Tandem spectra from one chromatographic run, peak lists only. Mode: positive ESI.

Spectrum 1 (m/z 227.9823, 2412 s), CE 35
- TOP: 186.8803
- MID: 209.1116 / 209.9892
- LOW: 169.0450 / 170.0181 / 173.1108 / 173.9532 / 191.1980 / 192.1263 / 198.7894 / 211.0307

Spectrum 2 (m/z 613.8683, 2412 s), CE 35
- TOP: 224.0586 / 418.0006 / 595.5607
- HIGH: 484.1721 / 497.9721 / 574.2758 / 584.7494

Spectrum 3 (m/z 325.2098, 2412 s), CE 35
- TOP: 269.1696
- HIGH: 268.1268
- LOW: 212.0244 / 212.9740 / 278.8267 / 280.0353 / 283.1410 / 307.2279

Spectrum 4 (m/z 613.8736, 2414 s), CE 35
- TOP: 356.1249 / 497.3537 / 519.6605 / 551.4687 / 572.6789
- HIGH: 482.9838 / 500.3663 / 537.7458 / 541.3705

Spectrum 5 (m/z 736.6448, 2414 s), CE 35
- TOP: 561.9861 / 717.6379
- HIGH: 509.0139 / 608.5074 / 684.1613

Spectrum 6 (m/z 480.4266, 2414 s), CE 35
- TOP: 471.5049
- HIGH: 182.9562 / 209.9641 / 344.8489 / 355.2474 / 382.0557 / 416.8885 / 434.8274 / 437.0365 / 440.7910 / 444.0608 / 446.6828 / 454.6985
- MID: 347.0358 / 349.8906 / 390.9101 / 420.7527 / 438.6625 / 461.5657 / 462.3647

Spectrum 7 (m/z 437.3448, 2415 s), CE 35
- TOP: 391.9386
- LOW: 148.9330 / 207.1201 / 278.9708 / 280.0140 / 310.1019 / 353.0534 / 355.7940 / 378.2982 / 394.1971 / 395.2299 / 419.1226

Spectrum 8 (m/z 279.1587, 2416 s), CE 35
- TOP: 204.8469
- HIGH: 148.9888
- MID: 167.0364 / 233.0391 / 243.1655 / 261.1948
- LOW: 125.0626 / 133.0619 / 147.1263 / 161.1147 / 163.0957 / 179.0667 / 182.9710 / 187.0631 / 203.1871 / 209.1049 / 221.0704 / 223.0225 / 235.0909 / 237.1783 / 238.0203 / 261.9546 / 263.9112

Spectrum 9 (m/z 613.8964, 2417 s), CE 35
- TOP: 448.1473 / 577.1851
- HIGH: 284.0574 / 287.2850 / 481.4535 / 567.0125 / 571.4872
- MID: 583.2990

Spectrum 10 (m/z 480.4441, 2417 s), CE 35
- TOP: 187.9364 / 303.7162 / 387.0865 / 398.2383 / 422.2213 / 424.7698 / 435.4903 / 439.1509 / 442.3060 / 450.1037 / 462.1137 / 463.2036 / 464.8990
- HIGH: 286.9150 / 326.7899 / 341.3686 / 392.3592 / 399.0871 / 420.1549 / 437.1689 / 464.0567
- MID: 385.4712

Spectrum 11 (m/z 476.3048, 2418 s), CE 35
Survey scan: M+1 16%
- TOP: 459.1949
- LOW: 341.1713 / 430.0930 / 467.1226

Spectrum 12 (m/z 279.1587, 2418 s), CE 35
- TOP: 204.9141
- HIGH: 149.0295
- MID: 166.9850 / 261.1214
- LOW: 107.0999 / 134.8218 / 159.0935 / 191.0054 / 203.2145 / 209.0573 / 216.2107 / 221.2223 / 222.9524 / 233.1179 / 235.0500 / 237.0048 / 243.2958 / 259.1954 / 264.0072

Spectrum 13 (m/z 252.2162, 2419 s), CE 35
- TOP: 207.1672
- MID: 211.0697 / 234.1338
- LOW: 107.0911 / 138.1725 / 150.9738 / 175.0264 / 176.0871 / 189.1391 / 196.0647 / 205.9665 / 209.7873 / 224.1926 / 228.9271 / 235.1558 / 235.9973 / 237.2718

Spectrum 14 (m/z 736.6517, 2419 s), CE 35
- TOP: 674.9880
- HIGH: 656.6685 / 676.9474 / 704.1183

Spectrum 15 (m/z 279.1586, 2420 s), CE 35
- TOP: 204.8911
- HIGH: 148.9014
- MID: 261.2457
- LOW: 91.0862 / 95.1306 / 101.0127 / 121.0121 / 135.0472 / 163.1300 / 166.9726 / 201.0241 / 219.9016 / 221.2795 / 222.9272 / 231.2202 / 233.0117 / 236.9702 / 237.9973 / 249.2068 / 250.1057 / 251.3022

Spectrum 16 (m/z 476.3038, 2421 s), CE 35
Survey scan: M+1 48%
- TOP: 459.2226
- LOW: 265.0521 / 352.7257 / 371.2631 / 383.1772 / 412.8928 / 434.8580 / 441.2302 / 447.7957 / 457.6962 / 460.0092 / 461.2019

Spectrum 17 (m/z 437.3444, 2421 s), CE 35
- TOP: 391.9251
- MID: 419.2565
- LOW: 217.0820 / 262.9659 / 280.0057 / 319.0961 / 348.9003 / 356.3594 / 366.1514 / 376.3162 / 383.7552 / 393.8768 / 395.8364 / 397.0831 / 408.6765 / 410.7937

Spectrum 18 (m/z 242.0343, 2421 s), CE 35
- TOP: 200.9178
- HIGH: 224.2012
- MID: 109.0872 / 165.0262 / 205.1802 / 223.2347
- LOW: 96.8782 / 112.0021 / 121.1290 / 123.0580 / 124.0119 / 128.9702 / 131.0795 / 135.1692 / 141.8361 / 152.9983 / 156.9971 / 177.1687 / 183.0297 / 213.8438 / 225.2545

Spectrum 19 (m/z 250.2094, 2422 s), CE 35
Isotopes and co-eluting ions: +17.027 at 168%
- TOP: 174.0375 / 208.9936
- HIGH: 173.0240 / 232.0920 / 232.9950
- MID: 114.9012 / 115.9824 / 117.0139 / 135.0103 / 136.0597 / 162.0492 / 180.0841 / 190.7907 / 204.1055 / 206.9803 / 214.9012 / 226.7849 / 234.1115
- LOW: 100.1240 / 101.1145 / 102.0767 / 117.9447 / 126.1689 / 142.0096 / 153.1541 / 161.0397 / 175.0992 / 175.9080 / 177.0088 / 177.8725 / 186.1429 / 186.9090 / 190.0865 / 192.0447 / 217.8662 / 221.9732

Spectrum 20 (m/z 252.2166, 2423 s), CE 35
- TOP: 207.1136
- MID: 210.9367 / 224.0421 / 234.0215
- LOW: 123.0579 / 164.0538 / 174.0309 / 176.1684 / 192.9989 / 196.1743 / 197.1987 / 209.1549 / 228.8728 / 230.7876 / 234.9119 / 236.0935 / 238.1282

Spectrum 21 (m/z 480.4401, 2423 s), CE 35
- TOP: 434.7425 / 462.2090
- HIGH: 320.0806 / 321.8159 / 418.2356 / 422.3803 / 423.2967
- MID: 334.8522 / 361.0244 / 379.3293 / 438.6803 / 444.6754 / 463.8302

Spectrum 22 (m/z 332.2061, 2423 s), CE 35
- TOP: 286.9606
- HIGH: 184.9640 / 269.1154 / 314.1556
- MID: 126.9673 / 169.1115 / 215.2307 / 250.9454 / 291.2643 / 296.8898 / 314.9432
- LOW: 96.9782 / 111.8931 / 139.0768 / 140.9423 / 151.1029 / 158.8305 / 166.9522 / 167.9928 / 200.1404 / 212.0517 / 217.0929 / 224.8363 / 227.0335 / 233.1841 / 252.0865 / 252.9712 / 272.1641 / 273.3090 / 289.3585 / 309.0365 / 323.7371

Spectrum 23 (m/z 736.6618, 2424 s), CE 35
- TOP: 640.0176 / 674.8998 / 718.4658
- HIGH: 499.2770 / 551.7613 / 602.2693 / 700.3071 / 701.0303 / 722.8033

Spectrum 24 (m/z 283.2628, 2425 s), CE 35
- TOP: 247.2598 / 265.1495
- HIGH: 135.1205
- MID: 92.9832 / 94.9176 / 96.9887 / 109.0856 / 120.9298 / 122.9498 / 149.0408 / 150.8778 / 176.9453 / 212.9871 / 241.1799 / 266.0219 / 267.0442
- LOW: 83.1147 / 90.9408 / 98.8556 / 111.0616 / 154.9738 / 163.1543 / 165.1293 / 169.0229 / 171.1288 / 173.0915 / 181.1385 / 183.2212 / 191.0259 / 205.1214 / 222.8905 / 225.1806 / 227.1646 / 237.1138 / 238.1765 / 251.1890

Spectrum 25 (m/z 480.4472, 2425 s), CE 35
- TOP: 332.3080 / 376.1269 / 398.6615 / 436.8994 / 439.1051 / 462.0064
- HIGH: 195.0224 / 349.9092 / 409.1018 / 426.8060 / 452.6964 / 463.4413 / 465.4548
- MID: 435.0515

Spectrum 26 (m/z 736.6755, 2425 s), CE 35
- TOP: 695.0572
- HIGH: 537.4209 / 550.6204 / 638.9365 / 673.4911 / 690.0370 / 691.8486 / 706.8310

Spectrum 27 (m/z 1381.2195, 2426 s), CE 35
- TOP: 1313.5612
- HIGH: 1340.4275

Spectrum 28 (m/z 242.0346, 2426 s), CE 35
- TOP: 200.8774 / 223.2465 / 224.1105
- MID: 83.0258 / 100.9872 / 109.0174 / 113.0213 / 121.1630 / 123.0274 / 158.1039 / 170.8859 / 172.1447 / 176.9334 / 181.1342 / 182.9990 / 196.0034 / 197.2343 / 199.0854 / 205.1254 / 206.2653 / 224.7397 / 226.1442 / 232.1908 / 233.0297
- LOW: 103.0478 / 126.9425 / 128.9803 / 142.8502 / 150.1892 / 159.1144 / 162.9426 / 169.9722 / 174.0127 / 182.1134 / 214.0870 / 215.1648

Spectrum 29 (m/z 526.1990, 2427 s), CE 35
- TOP: 479.7819 / 508.2712 / 511.1199
- HIGH: 181.1944 / 467.0977 / 484.8638 / 497.7177

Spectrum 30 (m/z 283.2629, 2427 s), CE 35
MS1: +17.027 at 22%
- TOP: 265.2037
- HIGH: 94.9926 / 247.2092
- MID: 97.0442 / 109.0192 / 110.9034 / 121.0355 / 135.0484 / 149.0281 / 151.1882 / 155.0758 / 163.0388 / 168.9500 / 177.0721 / 199.2438 / 213.2450 / 266.1972 / 267.0784 / 268.1327
- LOW: 80.8679 / 93.0683 / 106.9697 / 129.1336 / 143.0797 / 165.1868 / 167.0376 / 183.1367 / 185.1133 / 191.0742 / 195.1045 / 205.1907 / 223.0321 / 226.9593 / 236.8767 / 241.0540 / 274.2114

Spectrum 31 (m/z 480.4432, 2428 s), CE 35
- TOP: 259.1438 / 461.7372
- HIGH: 211.0365 / 317.6993 / 392.2975 / 426.2347 / 433.6966 / 439.0899 / 451.0624 / 452.8345 / 463.3589
- MID: 314.3903

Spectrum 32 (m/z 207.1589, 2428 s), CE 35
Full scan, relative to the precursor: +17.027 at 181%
- TOP: 151.0847
- HIGH: 89.0014 / 133.0370 / 145.0639
- MID: 189.1279
- LOW: 107.0304 / 118.9103 / 123.0321 / 137.1284 / 161.0351 / 165.9534 / 178.8181 / 191.0374 / 194.9453

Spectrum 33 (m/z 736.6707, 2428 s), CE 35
- TOP: 714.1823
- HIGH: 644.8226 / 669.0736 / 674.7563

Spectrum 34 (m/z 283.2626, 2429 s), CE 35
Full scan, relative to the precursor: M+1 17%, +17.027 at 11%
- TOP: 265.1599
- HIGH: 247.2385
- MID: 95.0338 / 97.0619 / 109.0274 / 121.1074 / 123.0623 / 135.0915 / 136.9871 / 149.1531 / 151.1418 / 163.1398 / 168.8897 / 177.0732 / 191.0965 / 225.1795 / 226.9834 / 237.1185 / 266.0226
- LOW: 92.9889 / 99.0279 / 107.0429 / 111.1508 / 127.0814 / 128.8652 / 133.0284 / 152.9764 / 156.9301 / 183.1312 / 198.9539 / 205.2232 / 235.1527 / 238.2203 / 241.1470 / 242.0885 / 266.8868

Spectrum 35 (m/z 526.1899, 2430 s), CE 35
- TOP: 436.3289 / 483.0362 / 508.4085
- HIGH: 426.5002 / 479.8795 / 481.8381 / 485.0081
- MID: 394.2344 / 489.7996 / 507.2006 / 509.5500

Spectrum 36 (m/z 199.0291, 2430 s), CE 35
- TOP: 69.0022 / 83.0159 / 96.9731 / 107.0141 / 110.9950 / 121.0484 / 157.8616
- HIGH: 80.9825 / 85.9632 / 93.0444 / 95.0150 / 99.9712 / 114.0778 / 125.0315 / 128.1266 / 163.0902 / 181.1215
- MID: 66.9171 / 70.9255 / 72.0484 / 73.9031 / 78.9472 / 83.9768 / 84.9791 / 90.9592 / 96.0337 / 97.9848 / 109.0685 / 110.0505 / 121.9858 / 124.0907 / 135.0681 / 138.1510 / 139.0817 / 141.9743 / 156.0887

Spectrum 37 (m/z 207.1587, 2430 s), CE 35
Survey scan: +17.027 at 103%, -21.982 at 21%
- TOP: 151.0911
- HIGH: 89.0130 / 132.9530 / 144.9728
- MID: 189.0699
- LOW: 100.9360 / 122.9898 / 145.9585 / 149.0458 / 161.0665 / 163.1166 / 165.0979 / 165.9211 / 179.0231 / 190.9639

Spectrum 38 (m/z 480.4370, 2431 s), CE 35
- TOP: 267.2205 / 377.4287 / 382.3249 / 435.0073 / 440.0833 / 462.5058 / 471.5021
- HIGH: 283.2711 / 327.2785 / 338.9580 / 349.3143 / 436.3380 / 444.7533 / 452.1056 / 452.9702 / 463.3232 / 466.9275
- MID: 417.1248 / 433.9956

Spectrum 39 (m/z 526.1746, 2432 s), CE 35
- TOP: 422.8759 / 464.1069 / 466.2033 / 467.2228 / 479.7773 / 489.3724 / 507.7344 / 508.4476
- HIGH: 231.1059 / 302.1949 / 480.7072

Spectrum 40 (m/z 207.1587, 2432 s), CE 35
- TOP: 133.0286 / 150.9746
- HIGH: 88.9508 / 144.9835
- MID: 189.0923
- LOW: 107.0897 / 118.9133 / 149.1073 / 165.9544 / 192.0132

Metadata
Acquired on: LTQ-FT (Thermo Fisher Scientific)
Run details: blank injection
Study: LC-MS analysis of parsley
Repository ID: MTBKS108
